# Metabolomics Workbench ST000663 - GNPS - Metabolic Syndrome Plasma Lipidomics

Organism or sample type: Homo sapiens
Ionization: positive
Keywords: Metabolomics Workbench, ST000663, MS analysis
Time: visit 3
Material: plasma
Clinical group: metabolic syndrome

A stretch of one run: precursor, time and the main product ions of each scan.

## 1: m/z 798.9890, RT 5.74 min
[[149.0220 25] [167.0361 6] [184.0731 100] [261.1467 20] [391.2819 83] [391.3107 7] [780.5427 22]]

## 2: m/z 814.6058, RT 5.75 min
[[184.0731 13] [756.5523 100] [814.6005 26]]

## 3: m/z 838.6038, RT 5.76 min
[[184.0736 16] [780.5531 100] [838.5972 16]]

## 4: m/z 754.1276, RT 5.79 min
[[124.9983 6] [184.0721 100] [524.3170 7] [542.4939 5] [543.4857 5] [666.4884 4] [667.4857 5] [703.5722 14] [704.5716 14] [723.0638 5] [725.5499 6] [725.5802 11] [726.5646 24] [744.4728 5] [751.1703 4]]

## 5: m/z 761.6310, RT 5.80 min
[[184.0728 30] [703.5720 100]]

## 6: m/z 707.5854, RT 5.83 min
[[184.0729 27] [185.0758 13] [186.0776 16] [187.0799 4] [689.5780 1] [707.5856 100]]

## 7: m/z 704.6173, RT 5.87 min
[[125.0005 7] [184.0736 100] [185.0761 39] [686.5656 10] [702.3148 6]]

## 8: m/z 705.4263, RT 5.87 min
[[125.0001 5] [184.0735 100] [185.0763 24] [186.0780 6]]

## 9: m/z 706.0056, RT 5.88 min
[[125.0002 4] [184.0736 100] [185.0766 41] [186.0779 18] [687.5690 5]]

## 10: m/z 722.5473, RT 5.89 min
[[184.0733 5] [184.0941 1] [280.2662 1] [371.2674 1] [433.2455 1] [462.7892 1] [502.4775 1] [502.5028 8] [520.5074 11] [631.0203 1] [682.4310 1] [682.4590 1] [693.0069 8] [720.2357 1] [722.5440 100]]

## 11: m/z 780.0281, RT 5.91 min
[[184.0736 100] [756.5565 5] [757.5565 8] [758.5588 6]]

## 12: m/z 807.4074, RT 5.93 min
[[184.0739 100] [185.0767 10]]

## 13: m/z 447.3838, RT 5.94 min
[[135.0803 18] [163.0696 7] [165.0943 32] [166.0938 5] [429.3678 16] [429.3809 11] [447.3845 100]]

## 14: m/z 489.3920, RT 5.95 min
[[131.0892 5] [149.0975 10] [165.0858 8] [177.0948 9] [233.1519 16] [402.2375 13] [429.3655 100] [447.3907 5] [489.3979 51]]

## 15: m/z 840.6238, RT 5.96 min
[[184.0732 14] [782.5674 100] [840.6226 19]]

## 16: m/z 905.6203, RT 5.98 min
[[627.5321 18] [628.5365 100] [888.5640 18]]

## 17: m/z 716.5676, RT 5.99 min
[[184.0727 35] [236.2350 3] [264.2696 24] [282.2819 4] [355.0717 4] [506.4979 12] [518.4780 7] [518.4941 9] [520.5085 7] [536.4999 21] [554.5251 4] [575.4916 14] [698.5542 65] [716.5587 100]]

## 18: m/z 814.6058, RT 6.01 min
[[184.0742 41] [341.2986 7] [627.5435 10] [628.5413 23] [629.5404 100] [673.5290 9] [756.5535 73]]

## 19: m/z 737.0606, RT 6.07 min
[[125.0014 4] [184.0745 74] [185.0740 10] [186.0763 13] [187.0786 5] [522.5038 10] [522.5185 20] [523.5133 11] [528.5101 6] [546.5182 4] [547.5173 9] [677.5172 7] [707.5311 4] [737.0641 100]]

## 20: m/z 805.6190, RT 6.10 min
[[184.0730 38] [622.4826 3] [746.4866 4] [782.5472 3] [782.5764 3] [784.5746 2] [805.6196 100]]

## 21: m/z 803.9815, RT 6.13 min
[[184.0725 98] [185.0744 10] [413.2658 8] [782.5660 100] [783.5716 98]]

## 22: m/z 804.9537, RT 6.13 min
[[146.9827 6] [184.0724 100] [185.0775 16] [313.2736 5] [414.2682 6] [599.5000 13] [621.4808 94] [717.5745 6] [717.5959 7] [745.4761 91] [782.5651 69] [783.5699 77] [784.5769 58] [785.5735 21]]

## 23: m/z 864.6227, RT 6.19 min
[[184.0723 35] [478.3213 9] [496.3537 5] [522.5237 12] [526.3304 11] [540.5367 35] [599.4896 9] [782.5340 5] [782.5703 36] [804.5007 6] [806.5611 100] [864.6172 37]]

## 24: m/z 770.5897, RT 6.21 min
[[184.0727 93] [478.3245 4] [758.5645 100] [759.5664 12]]

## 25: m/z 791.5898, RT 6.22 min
[[184.0723 22] [782.5651 100] [783.5683 65]]

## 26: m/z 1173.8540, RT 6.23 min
[[184.0719 8] [758.5701 13] [759.5738 5] [782.5654 100] [783.5664 54] [806.5632 6]]

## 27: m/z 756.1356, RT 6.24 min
[[125.0033 8] [184.0723 100] [737.5839 4]]

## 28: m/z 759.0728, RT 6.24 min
[[86.0976 6] [124.9999 12] [184.0729 100] [184.9620 5] [185.0692 4] [496.3384 5] [756.1321 8]]

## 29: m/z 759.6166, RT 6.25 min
[[86.0976 4] [124.9998 9] [184.0729 100] [184.9620 7] [185.0753 37] [497.3404 4] [757.1337 17]]

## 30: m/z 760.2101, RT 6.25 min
[[124.9999 7] [184.0730 100] [185.0757 28] [757.1268 5]]

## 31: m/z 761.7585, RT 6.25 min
[[184.0730 100] [185.0760 46] [186.0774 34] [187.0803 4] [759.1277 4]]

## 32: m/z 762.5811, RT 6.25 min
[[125.0010 1] [184.0735 17] [185.0762 7] [186.0767 8] [187.0802 2] [760.1208 1] [762.5795 100]]

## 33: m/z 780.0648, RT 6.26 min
[[184.0728 84] [185.0767 9] [758.5666 94] [759.5690 100] [760.5749 24]]

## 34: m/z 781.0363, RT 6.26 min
[[184.0723 80] [185.0758 16] [186.0780 5] [575.5033 10] [597.4825 28] [721.4807 37] [758.5654 64] [759.5728 98] [760.5731 100] [761.5784 43]]

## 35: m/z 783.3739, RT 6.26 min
[[124.9996 4] [184.0731 100] [185.0763 8]]

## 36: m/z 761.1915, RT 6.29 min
[[124.9997 4] [184.0729 100] [185.0758 32] [186.0771 13]]

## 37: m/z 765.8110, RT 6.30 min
[[579.5327 6] [580.5342 54] [623.5005 7] [624.5046 100]]

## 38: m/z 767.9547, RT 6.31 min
[[184.0726 34] [758.5654 100] [759.5695 98]]

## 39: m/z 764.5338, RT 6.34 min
[[579.5331 100] [623.5024 55] [764.5287 93]]

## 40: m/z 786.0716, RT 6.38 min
[[125.0008 6] [184.0740 100] [185.0768 25] [783.0653 5]]

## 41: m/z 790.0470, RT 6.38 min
[[125.0048 7] [184.0744 100] [185.0759 25] [186.0793 24] [187.0809 7] [188.0750 6] [605.5509 9] [758.5546 11] [759.5553 11] [772.5792 5] [784.5771 5] [785.5880 40]]

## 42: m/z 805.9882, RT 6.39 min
[[184.0734 64] [185.0758 5] [784.5814 100] [785.5847 98] [786.5832 5]]

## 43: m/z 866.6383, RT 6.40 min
[[184.0738 19] [808.5853 100]]

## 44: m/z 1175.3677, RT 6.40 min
[[184.0731 10] [746.5645 11] [747.5653 7] [758.5687 38] [782.5643 14] [784.5793 100] [785.5878 28] [786.5881 5] [807.5640 4] [808.5823 28] [1175.3658 4]]

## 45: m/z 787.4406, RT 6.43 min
[[124.9989 4] [184.0733 100] [185.0760 29] [186.0779 16] [772.5867 27] [784.5812 35]]

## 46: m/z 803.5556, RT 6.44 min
[[121.0977 1] [184.0729 4] [185.0761 3] [478.2532 2] [478.3265 10] [502.3333 4] [504.3579 4] [528.3434 13] [528.3788 2] [601.5233 6] [650.4156 2] [675.4378 5] [784.5847 8] [785.5812 7] [786.5770 8] [787.5979 2] [803.5610 100]]

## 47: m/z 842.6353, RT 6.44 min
[[184.0728 17] [784.5851 100] [842.6329 16]]

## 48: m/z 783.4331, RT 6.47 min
[[184.0728 100] [185.0755 8] [781.5512 4]]

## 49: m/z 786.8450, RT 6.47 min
[[124.9995 6] [184.0726 100] [185.0755 54] [186.0771 26] [784.0602 14]]

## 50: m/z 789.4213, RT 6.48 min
[[184.0739 100] [185.0762 42] [186.0790 32] [187.0783 11] [524.3091 7] [730.4875 11] [758.5552 18] [772.5914 14] [773.5866 19] [773.6071 7] [774.5808 49] [775.5703 22] [775.6014 25] [784.5829 28] [785.5767 39] [786.0916 6] [786.5945 54] [787.5908 45]]

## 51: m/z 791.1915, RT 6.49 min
[[184.0724 80] [550.3323 5] [605.5482 100] [606.5557 12] [649.5143 14] [649.5340 5] [732.6117 4] [784.5691 6] [788.0480 5]]

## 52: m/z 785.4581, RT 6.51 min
[[124.9996 4] [184.0730 100] [185.0756 13]]

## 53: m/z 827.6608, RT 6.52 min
[[184.0728 34] [463.3250 9] [769.5859 5] [809.6495 7] [810.5881 2] [810.6146 1] [811.5886 4] [827.6610 100]]

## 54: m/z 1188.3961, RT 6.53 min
[[184.0721 16] [758.5803 5] [766.5712 29] [767.5662 10] [772.5868 23] [773.5879 22] [784.5822 100] [785.5861 32] [786.5930 9] [792.5892 9] [808.5833 40] [809.5693 4] [810.5999 15]]

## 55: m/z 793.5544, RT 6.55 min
[[184.0728 100] [185.0756 9] [652.5402 6] [735.5753 4] [772.5860 6] [784.5819 51] [785.5807 9]]

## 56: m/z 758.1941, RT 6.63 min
[[184.0732 100]]

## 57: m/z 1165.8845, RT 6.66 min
[[184.0727 9] [760.5820 100] [761.5831 51] [768.5898 6] [810.5945 57] [811.5994 28]]

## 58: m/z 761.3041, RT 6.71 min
[[124.9999 7] [184.0727 100] [185.0756 7]]

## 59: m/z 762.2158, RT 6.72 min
[[124.9995 5] [184.0728 100] [185.0757 23]]

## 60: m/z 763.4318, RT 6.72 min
[[124.9998 5] [184.0728 100] [185.0760 31] [186.0766 15] [748.5828 5] [760.5859 5]]

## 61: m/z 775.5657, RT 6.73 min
[[184.0717 17] [292.2995 8] [385.2732 95] [386.2764 100] [390.2750 52] [391.2788 43] [508.2795 4] [509.2914 7] [633.5217 9] [634.5217 58] [757.5254 7] [760.5662 4] [760.5832 8] [761.5817 18] [761.6085 8] [762.5779 8] [763.5993 5] [772.5904 9]]

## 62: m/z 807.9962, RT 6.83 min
[[184.0726 50] [786.5958 100] [787.6002 96]]

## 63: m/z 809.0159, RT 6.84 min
[[184.0722 52] [185.0750 8] [625.5103 11] [749.5109 13] [786.5955 45] [787.6021 96] [788.6060 100] [789.6081 33]]

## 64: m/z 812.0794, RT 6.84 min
[[124.9997 6] [184.0728 100] [185.0757 22] [808.9933 4]]

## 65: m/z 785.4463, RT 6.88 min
[[124.9964 4] [184.0736 100] [185.0767 14] [524.3708 4]]

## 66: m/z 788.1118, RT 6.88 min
[[124.9997 8] [184.0731 100] [185.0758 29] [785.0754 5]]

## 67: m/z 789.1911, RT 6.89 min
[[124.9996 5] [184.0730 100] [185.0759 31] [186.0774 12]]

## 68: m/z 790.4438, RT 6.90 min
[[124.9982 4] [184.0730 100] [185.0751 39] [186.0768 33] [187.0801 6] [605.5426 4] [774.6051 10] [775.5999 18] [776.6072 10] [786.5953 19] [787.6019 26] [788.6077 9]]

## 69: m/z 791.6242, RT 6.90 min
[[124.9973 13] [184.0731 100] [185.0757 47] [186.0771 74] [187.0760 7] [187.0857 8] [188.0795 9] [606.5558 63] [786.6026 9] [787.5767 4] [789.0923 7]]

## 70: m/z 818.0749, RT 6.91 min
[[184.0720 30] [185.0760 9] [186.0777 5] [502.3208 8] [502.3356 18] [506.2891 6] [506.3570 15] [506.3737 10] [526.3365 12] [627.5206 3] [675.4265 8] [675.9583 9] [688.2565 5] [758.5031 4] [786.6125 4] [810.5817 4] [812.6164 34] [818.0782 100]]

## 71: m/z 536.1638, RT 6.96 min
[[147.0659 12] [149.0452 11] [221.0815 8] [223.0639 5] [281.0514 95] [299.0625 23] [326.9630 25] [341.0162 14] [415.0329 34] [503.1065 33] [519.1381 35] [536.1639 100]]

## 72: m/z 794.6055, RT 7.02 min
[[184.0735 16] [653.5475 46] [794.5980 100]]

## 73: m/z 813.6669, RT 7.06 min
[[125.0003 7] [184.0736 100] [185.0761 37] [811.0020 13]]

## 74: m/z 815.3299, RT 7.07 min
[[125.0003 4] [184.0734 100] [185.0765 27] [186.0774 11] [800.6132 6] [812.6112 7] [813.6186 5]]
